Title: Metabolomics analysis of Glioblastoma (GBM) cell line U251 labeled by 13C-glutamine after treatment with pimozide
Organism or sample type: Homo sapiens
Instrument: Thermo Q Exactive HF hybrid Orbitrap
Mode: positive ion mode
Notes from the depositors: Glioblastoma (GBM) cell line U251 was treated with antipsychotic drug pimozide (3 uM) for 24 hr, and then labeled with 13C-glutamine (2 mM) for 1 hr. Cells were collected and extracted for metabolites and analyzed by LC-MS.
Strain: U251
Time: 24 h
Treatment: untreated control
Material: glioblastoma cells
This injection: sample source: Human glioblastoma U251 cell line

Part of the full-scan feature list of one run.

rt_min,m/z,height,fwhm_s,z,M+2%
9.16,464.277,1.6e5,1,2,-
9.16,168.065,1.6e5,1,-,-
9.16,252.162,1.5e5,4,-,-
9.16,156.076,2.8e5,2,-,-
9.16,229.202,1.9e5,6,-,-
9.16,188.128,1.9e5,8,-,-
9.16,479.579,1.7e5,1,-,-
9.16,101.107,1.7e5,1,-,-
9.16,139.050,1.6e5,3,-,-
9.17,185.164,1.2e6,6,1,-
9.17,330.104,9.5e5,2,2,-
9.17,89.071,3.4e5,6,-,-
9.18,209.091,2.0e5,3,-,-
9.18,137.071,3.1e5,11,-,-
9.19,306.080,8.4e5,2,-,-
9.19,152.056,3.5e5,2,-,-
9.19,252.108,1.1e6,2,1,-
9.19,284.098,8.8e5,2,1,-
9.19,291.069,7.7e5,2,1,-
9.19,307.043,5.3e5,2,1,8
9.19,322.054,5.3e5,2,1,8
9.19,137.045,3.7e5,2,-,-
9.20,218.186,1.7e5,5,-,-
9.20,168.123,9.1e5,3,1,-
9.20,189.052,2.5e5,3,-,-
9.21,199.180,3.4e5,3,-,-
9.26,469.105,1.5e5,2,-,-
9.29,88.112,1.1e6,1,-,-
9.29,209.078,2.0e5,40,-,-
9.29,323.145,1.6e5,33,-,-
9.29,156.149,1.6e5,7,-,-
9.30,271.115,1.1e6,81,-,-
9.30,177.007,4.8e5,65,-,-
9.30,158.012,4.6e5,67,-,-
9.30,269.135,4.0e5,44,-,-
9.30,95.085,2.0e5,84,-,-
9.30,255.120,1.6e5,38,-,-
9.30,144.063,2.1e5,8,-,-
9.30,60.064,4.1e5,119,-,-
9.30,189.179,3.8e5,4,-,-
9.30,129.739,1.6e5,3,-,-
9.30,189.052,2.4e5,4,-,-
9.31,484.974,2.0e5,11,-,-
9.31,225.052,1.6e5,40,-,-
9.31,329.156,8.9e5,85,-,-
9.31,287.088,8.1e5,82,-,-
9.31,200.023,8.0e5,52,-,-
9.31,502.001,3.2e5,14,-,-
9.31,369.187,2.3e5,13,-,-
9.31,283.094,2.0e5,38,-,-
9.31,285.130,5.2e5,83,-,-
9.31,385.183,4.1e5,59,-,-
9.31,211.094,3.0e5,13,-,-
9.31,218.033,2.7e5,23,-,-
9.31,120.102,1.7e5,42,-,-
9.31,343.171,2.9e5,15,-,-
9.31,124.075,2.7e5,14,-,-
9.31,253.104,2.4e5,9,-,-
9.31,86.096,2.1e5,3,-,-
9.31,125.070,2.0e5,3,-,-
9.31,174.081,1.6e5,4,-,-
9.32,267.120,4.0e5,81,-,-
9.32,459.222,2.3e5,46,-,-
9.32,341.156,4.1e5,82,-,-
9.32,72.081,3.9e5,5,-,-
9.32,116.986,3.5e5,59,-,-
9.32,158.996,6.1e5,44,-,-
9.32,181.028,2.2e5,1,-,-
9.32,377.227,1.7e5,31,-,-
9.32,517.261,1.5e5,1,-,-
9.33,187.144,1.6e5,2,-,-
9.33,469.104,2.0e5,2,-,-
9.33,130.580,1.6e5,4,-,-
9.33,132.159,1.6e5,4,-,-
9.33,93.602,1.5e5,1,-,-
9.34,262.164,5.4e5,8,-,-
9.34,311.145,3.6e5,14,-,-
9.34,443.224,1.9e5,15,-,-
9.34,135.044,1.5e5,2,-,-
9.35,299.089,4.7e5,82,-,-
9.35,280.090,4.2e5,2,-,-
9.35,417.151,1.5e5,1,-,-
9.35,195.121,1.1e6,13,-,-
9.35,403.194,4.2e5,62,-,-
9.35,357.129,2.6e5,66,-,-
9.35,102.115,2.4e5,4,-,-
9.35,345.129,4.7e5,44,-,-
9.35,343.114,1.9e5,4,-,-
9.35,219.017,1.8e5,2,-,-
9.35,499.115,1.6e5,1,-,-
9.36,258.108,4.5e5,3,-,-
9.36,327.140,3.0e5,84,-,-
9.36,365.226,1.8e5,2,-,-
9.36,313.104,1.7e5,2,-,-
9.37,283.114,4.6e5,112,-,-
9.37,533.255,1.6e5,1,-,-
9.38,359.167,3.5e5,15,-,-
9.38,399.198,1.6e5,4,-,-
9.38,357.151,4.0e5,20,-,-
9.38,247.128,2.4e5,3,-,-
9.38,72.081,2.8e5,1,-,-
9.39,415.193,3.2e5,11,-,-
9.39,371.166,1.7e5,6,-,-
9.39,297.130,2.1e5,82,-,-
9.39,477.229,2.4e5,8,-,-
9.40,107.049,4.4e5,3,-,-
9.40,414.210,1.7e5,2,-,-
9.40,131.049,7.7e5,3,-,-
9.40,72.081,2.4e5,1,-,-
9.40,426.210,1.6e5,2,-,-
9.40,188.068,1.2e6,3,1,-
9.40,210.050,5.3e5,4,-,-
9.40,204.042,4.7e5,3,-,-
9.40,149.060,4.5e5,3,-,-
9.40,104.057,2.8e5,3,-,-
9.40,534.190,1.5e5,1,-,-
9.40,415.164,2.2e5,4,-,-
9.41,264.054,3.2e5,5,-,-
9.41,278.159,2.5e5,42,-,-
9.41,61.048,1.7e5,109,-,-
9.41,91.054,2.7e5,3,-,-
9.41,489.229,2.1e5,3,-,-
9.42,431.188,2.2e5,4,-,-
9.42,435.161,3.2e5,8,-,-
9.42,118.065,1.9e5,1,-,-
9.42,509.198,1.7e5,1,-,-
9.42,345.151,7.7e5,96,-,-
9.42,228.099,3.1e5,4,-,-
9.42,529.983,1.7e5,1,-,-
9.42,419.164,2.1e5,9,-,-
9.42,334.185,1.7e5,2,-,-
9.43,72.081,2.2e5,3,-,-
9.43,447.161,2.0e5,3,-,-
9.43,401.178,2.1e5,4,-,-
9.43,336.250,2.0e5,2,-,-
9.43,210.110,1.9e5,42,-,-
9.43,375.140,1.8e5,4,-,-
9.43,373.124,3.6e5,16,1,-
9.43,419.190,3.2e5,7,-,-
9.43,339.140,1.6e5,40,-,-
9.43,417.208,1.5e5,2,-,-
9.43,397.182,1.8e5,5,-,-
9.44,361.125,5.6e5,89,-,-
9.44,401.154,1.7e5,10,-,-
9.44,283.094,1.7e5,39,-,-
9.45,287.146,1.6e5,6,-,-
9.45,301.104,2.9e5,40,-,-
9.46,157.141,2.9e5,20,-,-
9.46,93.602,1.8e5,37,-,-
9.46,255.120,1.7e5,38,-,-
9.46,325.161,1.6e5,38,-,-
9.47,100.075,1.0e6,5,-,-
9.47,72.081,1.7e5,1,-,-
9.50,72.081,1.7e5,3,-,-
9.51,257.185,3.4e5,3,-,-
9.54,253.104,2.0e5,39,-,-
9.54,61.028,3.3e5,6,-,-
9.57,168.122,9.9e5,21,-,-
9.59,88.112,4.8e5,2,-,-
9.59,189.052,2.6e5,13,-,-
9.59,61.028,3.4e5,3,-,-
9.60,218.138,2.3e5,16,-,-
9.61,188.175,1.1e6,5,-,-
9.62,88.112,4.4e5,11,-,-
9.63,160.075,1.9e5,4,-,-
9.63,272.077,2.1e5,6,-,-
9.63,174.160,1.5e5,6,-,-
9.66,137.096,4.1e5,28,-,-
9.66,198.172,1.7e5,4,2,-
9.68,359.228,1.5e5,2,-,-
9.68,130.134,8.2e5,6,-,-
9.68,100.075,4.3e5,5,-,-
9.71,61.028,3.3e5,6,-,-
9.78,175.985,5.9e5,9,-,-
9.78,200.996,5.5e5,9,1,-
9.78,159.970,5.4e5,9,-,-
9.79,211.094,2.4e5,39,-,-
9.79,177.980,2.4e5,9,-,-
9.79,169.043,2.1e5,3,-,-
9.79,102.115,2.6e5,39,-,-
9.82,295.114,1.9e5,29,-,-
9.83,146.154,2.7e5,40,-,-
9.83,240.102,1.8e5,3,-,-
9.92,280.128,2.2e5,3,-,-
9.92,279.091,1.5e5,4,-,-
9.93,208.133,2.8e5,29,-,-
9.94,112.112,3.6e5,39,-,-
9.94,129.138,7.5e5,39,-,-
9.96,234.181,7.9e5,5,-,-
9.96,483.991,2.4e5,65,-,-
10.01,413.255,1.9e5,4,-,-
10.01,199.127,3.0e5,6,2,-
10.02,104.070,1.7e5,39,-,-
10.02,298.186,3.0e5,5,-,-
10.04,173.128,1.0e6,6,1,-
10.06,239.175,1.7e5,4,-,-
10.07,203.040,6.4e5,33,-,-
10.07,244.066,2.2e5,32,-,-
10.07,82.998,2.2e5,29,-,-
10.08,348.200,1.5e5,7,-,-
